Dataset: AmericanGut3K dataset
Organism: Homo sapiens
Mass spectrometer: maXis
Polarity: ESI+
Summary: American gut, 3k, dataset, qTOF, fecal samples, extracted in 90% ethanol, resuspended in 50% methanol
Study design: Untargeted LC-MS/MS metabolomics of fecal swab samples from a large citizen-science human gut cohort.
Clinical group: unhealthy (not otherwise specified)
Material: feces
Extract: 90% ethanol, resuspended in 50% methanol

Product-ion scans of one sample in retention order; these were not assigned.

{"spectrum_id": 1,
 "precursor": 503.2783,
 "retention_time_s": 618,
 "peaks": {"503.2852": 100, "457.2740": 23, "501.3298": 15, "501.3823": 9, "355.3964": 8, "437.1883": 7, "251.0942": 6, "211.1510": 5, "251.0464": 4, "417.1383": 4, "226.9347": 4, "355.2510": 4, "458.2749": 4, "167.9225": 4, "437.1410": 4, "438.1247": 4, "331.8292": 3, "122.0248": 3, "399.2261": 3}}

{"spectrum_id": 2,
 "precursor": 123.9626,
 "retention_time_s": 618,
 "peaks": {"124.0867": 100, "123.9639": 17, "123.0847": 3}}

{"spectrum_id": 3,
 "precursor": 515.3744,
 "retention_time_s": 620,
 "peaks": {"121.0667": 100, "329.8167": 89, "471.2867": 86, "512.5168": 79, "512.3636": 75, "274.2685": 71, "471.3594": 71, "363.7865": 68, "369.2186": 64, "487.3114": 64, "470.3587": 61, "472.2356": 61, "509.2110": 61}}

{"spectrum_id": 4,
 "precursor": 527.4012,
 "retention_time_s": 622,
 "peaks": {"527.4046": 100, "161.0572": 19, "524.3364": 13, "525.2741": 12, "134.0986": 9, "190.9778": 7, "237.1103": 6, "252.9697": 6, "525.3788": 6, "357.2057": 5, "226.9514": 5, "283.2727": 5, "90.9750": 5, "145.1068": 5, "179.0551": 5, "524.4656": 4, "107.0840": 4, "525.2158": 4, "242.2825": 4, "405.2072": 4, "522.2929": 4, "525.3391": 4}}

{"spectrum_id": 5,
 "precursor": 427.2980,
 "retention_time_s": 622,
 "peaks": {"425.2758": 100, "311.6889": 62, "163.1116": 60, "258.0928": 56, "258.2508": 50, "383.2780": 48, "241.2012": 44, "258.9954": 44, "80.9459": 42, "90.9751": 40, "353.9240": 40, "210.9913": 36}}

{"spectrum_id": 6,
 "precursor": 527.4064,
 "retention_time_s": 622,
 "peaks": {"527.4028": 100, "161.0551": 24, "525.2849": 16, "175.0695": 5, "525.2186": 4, "485.2547": 4, "433.4628": 3, "499.3265": 3, "525.3399": 3, "281.2111": 3, "357.1800": 3, "510.3457": 3, "524.2844": 2, "161.0261": 2, "332.1594": 2, "524.4539": 2, "158.9919": 2, "411.3109": 2, "524.6302": 2, "412.1676": 2, "524.5283": 2, "328.1971": 2}}

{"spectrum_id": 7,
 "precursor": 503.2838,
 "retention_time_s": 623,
 "peaks": {"503.2849": 100, "457.2760": 15, "437.1880": 9, "399.2288": 8, "130.1564": 7, "445.2497": 7, "191.0723": 6, "266.9775": 6, "437.2504": 6, "500.3702": 6, "322.2419": 6, "467.0354": 6, "334.9922": 5, "501.2116": 5, "266.1204": 5, "344.2211": 5, "360.9670": 5, "460.9725": 5, "500.9820": 5, "501.3608": 5, "411.2792": 4, "483.3619": 4}}

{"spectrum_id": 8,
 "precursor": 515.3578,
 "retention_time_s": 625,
 "peaks": {"515.3568": 100, "339.1785": 11, "308.8218": 9, "513.3861": 8, "350.9642": 8, "173.8735": 7, "256.2543": 7, "513.4553": 7, "143.0092": 7, "181.0304": 7, "426.7943": 6, "477.0046": 6, "283.2577": 6, "490.9781": 5, "499.3199": 5, "419.2281": 5, "512.5140": 5, "513.5002": 5, "345.8918": 5, "381.7958": 4, "426.7151": 4, "469.3210": 4}}

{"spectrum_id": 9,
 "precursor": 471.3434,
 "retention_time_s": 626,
 "peaks": {"469.4498": 100, "468.4143": 89, "403.2566": 80, "354.9257": 76, "349.1972": 72, "157.1002": 65, "231.8140": 65, "427.3030": 63, "444.7967": 54, "187.0383": 46, "260.8907": 46, "87.0411": 43, "229.1155": 43, "428.3022": 41, "469.3823": 41, "451.2849": 39}}

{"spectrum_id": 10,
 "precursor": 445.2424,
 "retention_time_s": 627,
 "peaks": {"445.2418": 100, "443.3039": 21, "399.2327": 11, "95.0864": 7, "400.2346": 6, "443.2467": 6, "234.1376": 5, "430.3351": 4, "387.1920": 4, "244.1341": 4, "82.9458": 3, "378.3332": 3, "175.1256": 3, "442.2897": 3, "440.0350": 3, "187.0835": 3, "265.0918": 2, "311.2911": 2, "401.2417": 2}}

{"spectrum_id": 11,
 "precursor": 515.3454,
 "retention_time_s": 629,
 "peaks": {"469.3141": 100, "513.3430": 80, "512.3870": 73, "512.3110": 71, "354.2335": 65, "349.2746": 57, "445.0152": 49, "512.5403": 49, "513.5293": 49, "509.7373": 41, "256.2657": 39, "513.2933": 39, "376.9315": 37, "411.2787": 37, "445.2352": 37, "396.9391": 35}}

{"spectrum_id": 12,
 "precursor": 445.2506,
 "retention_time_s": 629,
 "peaks": {"443.3369": 100, "399.2288": 47, "350.3498": 13, "329.1936": 12, "311.1082": 12, "354.2316": 12, "170.0771": 11, "427.3059": 10, "443.2022": 9, "401.2081": 9, "442.2762": 9, "341.1896": 8, "341.2270": 8}}

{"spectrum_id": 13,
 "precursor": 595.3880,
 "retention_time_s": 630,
 "peaks": {"527.4064": 100, "595.3808": 26, "528.4237": 19, "133.0204": 15, "439.3635": 14, "310.3255": 11, "312.3086": 11, "537.2791": 10, "133.0853": 10, "367.1089": 9, "593.3200": 9, "262.9200": 9, "528.2302": 9, "155.0735": 8, "402.3836": 8, "329.3520": 7, "427.2104": 7, "592.3533": 7, "372.2208": 7, "417.2614": 7, "567.2892": 7, "564.3148": 6}}

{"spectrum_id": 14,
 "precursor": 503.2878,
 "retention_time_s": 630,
 "peaks": {"503.2847": 100, "457.2709": 19, "501.3416": 12, "238.2274": 9, "399.2362": 7, "412.1728": 4, "501.2672": 4, "501.3889": 4, "268.9518": 4, "337.2009": 4, "457.2219": 4, "458.2868": 4, "367.2513": 3, "501.7303": 3}}

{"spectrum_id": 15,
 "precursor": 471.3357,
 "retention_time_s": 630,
 "peaks": {"471.3303": 100, "469.3063": 8, "95.0907": 8, "469.3531": 7, "409.1812": 7, "409.3614": 7, "355.1719": 7, "120.9414": 7, "426.4064": 6, "402.1216": 5, "229.0734": 5, "468.2668": 5, "407.3211": 4, "468.4296": 4, "426.2880": 4, "467.2265": 4, "179.0983": 3}}
